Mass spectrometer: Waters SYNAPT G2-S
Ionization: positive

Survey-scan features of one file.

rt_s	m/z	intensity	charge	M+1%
836	193.917	1.2e3	-	-
836	116.951	1.1e3	-	-
836	303.884	1.1e3	-	-
836	411.756	9.6e2	-	-
836	222.959	7.5e2	-	-
836	177.902	6.3e2	-	-
836	322.889	6.0e2	-	-
836	453.784	5.5e2	-	-
836	192.939	4.0e2	-	-
836	177.967	3.2e2	-	-
836	217.894	2.6e2	-	-
836	278.343	2.2e2	-	-
836	407.822	2.0e2	-	-
836	335.855	1.9e2	-	-
840	269.912	1.0e3	-	-
840	150.914	6.5e2	-	-
840	102.013	4.5e2	-	-
840	192.928	3.2e2	-	-
840	115.940	2.8e2	-	-
840	240.391	2.2e2	-	-
840	157.963	2.0e2	-	-
844	396.791	5.6e2	-	-
844	270.910	5.1e2	-	-
844	149.927	4.8e2	-	-
844	153.910	3.4e2	-	-
844	185.892	3.0e2	-	-
844	425.786	2.7e2	-	-
844	112.976	2.5e2	-	-
844	242.381	2.3e2	-	-
844	165.922	1.6e2	-	-
848	110.961	3.8e2	-	-
848	211.927	3.4e2	-	-
848	445.802	3.0e2	-	-
848	347.817	2.5e2	-	-
848	113.953	1.5e2	-	-
848	202.891	1.3e2	-	-
852	227.938	2.8e2	-	-
852	323.831	2.7e2	-	-
852	358.842	1.7e2	-	-
855	193.949	3.3e2	-	-
855	310.938	1.9e2	-	-
855	153.919	1.6e2	-	-
855	337.860	1.6e2	-	-
855	227.949	1.6e2	-	-
855	326.865	1.4e2	-	-
860	251.903	6.4e2	-	-
860	210.940	3.7e2	-	-
860	177.958	2.8e2	-	-
860	108.963	2.3e2	-	-
860	218.912	1.2e2	-	-
860	425.831	1.2e2	-	-
863	192.933	3.1e2	-	-
863	305.925	2.4e2	-	-
863	394.852	1.4e2	-	-
868	202.898	1.0e2	-	-
871	288.921	3.7e2	-	-
871	244.910	1.7e2	-	-
871	308.868	1.6e2	-	-
871	291.862	1.3e2	-	-
876	309.856	1.4e2	-	-
876	237.865	1.3e2	-	-
876	252.902	1.3e2	-	-
